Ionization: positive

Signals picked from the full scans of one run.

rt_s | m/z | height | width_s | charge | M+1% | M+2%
629 | 181.124 | 3.1e1 | 4 | - | - | -
632 | 139.990 | 3.0e1 | 14 | - | - | -
633 | 516.319 | 3.2e1 | 10 | - | - | -
633 | 1375.741 | 4.9e1 | 5 | - | - | -
633 | 1196.615 | 2.3e1 | 4 | - | - | -
634 | 367.141 | 8.8e1 | 5 | - | - | -
634 | 515.323 | 7.0e1 | 3 | - | - | -
634 | 733.297 | 5.4e1 | 9 | - | - | -
634 | 677.375 | 4.6e1 | 9 | - | - | -
634 | 243.210 | 4.6e1 | 8 | - | - | -
634 | 366.149 | 2.9e1 | 9 | - | - | -
634 | 722.438 | 2.5e1 | 8 | - | - | -
634 | 497.310 | 8.9e1 | 9 | 1 | 38 | -
634 | 659.358 | 8.6e1 | 7 | 1 | 39 | -
634 | 367.145 | 8.3e1 | 8 | 2 | 38 | -
634 | 704.330 | 7.6e1 | 5 | 2 | 72 | -
634 | 1375.723 | 6.4e1 | 5 | 1 | 72 | 30
634 | 707.324 | 3.5e1 | 6 | - | - | -
634 | 309.204 | 2.9e1 | 5 | - | - | -
634 | 593.246 | 2.8e1 | 5 | - | - | -
634 | 1370.763 | 2.8e1 | 4 | - | - | -
634 | 426.260 | 2.5e1 | 4 | - | - | -
635 | 673.303 | 4.4e1 | 9 | - | - | -
635 | 355.280 | 3.7e1 | 4 | - | - | -
635 | 715.335 | 3.0e1 | 8 | - | - | -
635 | 706.324 | 7.2e1 | 7 | 2 | 54 | -
635 | 368.144 | 5.3e1 | 9 | - | - | -
635 | 702.352 | 4.9e1 | 8 | - | - | -
635 | 336.260 | 4.7e1 | 5 | - | - | -
636 | 1043.508 | 2.6e1 | 5 | 1 | 100 | -
636 | 286.116 | 2.1e1 | 6 | - | - | -
637 | 595.285 | 7.1e1 | 9 | - | - | -
637 | 468.308 | 6.3e1 | 9 | - | - | -
637 | 617.276 | 4.4e1 | 5 | - | - | -
637 | 366.141 | 2.7e1 | 7 | - | - | -
637 | 139.987 | 2.6e1 | 5 | - | - | -
637 | 275.199 | 3.5e1 | 6 | - | - | -
638 | 577.274 | 5.7e1 | 8 | - | - | -
639 | 1152.647 | 6.7e1 | 5 | 1 | 64 | -
640 | 275.201 | 4.9e1 | 7 | - | - | -
641 | 617.265 | 5.1e1 | 8 | - | - | -
641 | 186.957 | 2.8e1 | 12 | - | - | -
641 | 522.306 | 2.4e1 | 4 | - | - | -
642 | 492.267 | 9.8e1 | 8 | 1 | 34 | -
642 | 452.245 | 6.8e1 | 10 | - | - | -
642 | 993.583 | 2.2e1 | 4 | - | - | -
643 | 412.210 | 3.5e1 | 7 | - | - | -
646 | 158.964 | 6.1e1 | 8 | - | - | -
647 | 141.961 | 4.1e1 | 27 | - | - | -
648 | 128.952 | 3.2e1 | 24 | - | - | -
649 | 141.957 | 3.2e1 | 3 | - | - | -
650 | 115.967 | 2.5e1 | 15 | - | - | -
650 | 186.957 | 3.0e1 | 8 | - | - | -
650 | 184.988 | 2.3e1 | 6 | - | - | -
651 | 110.017 | 3.2e1 | 10 | - | - | -
651 | 100.508 | 2.6e1 | 13 | - | - | -
652 | 139.991 | 3.0e1 | 6 | - | - | -
653 | 158.961 | 6.3e1 | 28 | - | - | -
655 | 111.521 | 2.2e1 | 26 | - | - | -
656 | 139.988 | 3.1e1 | 25 | - | - | -
656 | 348.136 | 2.7e1 | 9 | - | - | -
657 | 577.283 | 7.0e1 | 3 | - | - | -
657 | 186.959 | 2.2e1 | 5 | - | - | -
658 | 351.149 | 2.9e1 | 8 | - | - | -
659 | 259.209 | 2.7e1 | 4 | - | - | -
660 | 577.276 | 8.4e1 | 7 | 1 | 40 | -
660 | 360.253 | 5.1e1 | 7 | - | - | -
660 | 337.177 | 4.8e1 | 6 | - | - | -
660 | 333.136 | 3.4e1 | 8 | - | - | -
660 | 1016.540 | 2.7e1 | 17 | - | - | -
660 | 775.434 | 2.5e1 | 4 | - | - | -
660 | 430.888 | 2.2e1 | 10 | - | - | -
661 | 141.960 | 5.1e1 | 12 | - | - | -
661 | 494.321 | 2.9e1 | 6 | - | - | -
661 | 317.210 | 2.9e1 | 6 | - | - | -
662 | 595.290 | 3.5e1 | 10 | - | - | -
662 | 315.197 | 2.5e1 | 9 | - | - | -
662 | 578.285 | 2.5e1 | 7 | - | - | -
662 | 346.242 | 2.2e1 | 4 | - | - | -
662 | 279.224 | 3.0e1 | 8 | - | - | -
663 | 701.370 | 4.1e1 | 3 | - | - | -
666 | 494.326 | 4.6e1 | 6 | - | - | -
666 | 128.953 | 2.8e1 | 18 | - | - | -
667 | 506.261 | 6.3e1 | 10 | - | - | -
668 | 259.207 | 2.5e1 | 10 | - | - | -
668 | 1009.502 | 6.1e1 | 5 | 1 | 77 | -
668 | 158.964 | 4.8e1 | 10 | - | - | -
669 | 558.163 | 5.6e1 | 11 | - | - | -
669 | 559.179 | 5.6e1 | 6 | - | - | -
669 | 1063.426 | 2.5e1 | 7 | - | - | -
669 | 702.376 | 2.3e1 | 7 | - | - | -
670 | 983.539 | 6.9e1 | 7 | - | - | -
670 | 291.196 | 3.2e1 | 7 | - | - | -
670 | 561.172 | 4.5e1 | 8 | - | - | -
670 | 1353.407 | 2.2e1 | 6 | - | - | -
670 | 461.187 | 2.2e1 | 4 | - | - | -
671 | 469.235 | 7.4e1 | 10 | - | - | -
671 | 1014.810 | 2.3e1 | 5 | - | - | -
671 | 1031.490 | 2.1e1 | 6 | - | - | -
671 | 1009.492 | 6.4e1 | 3 | - | - | -
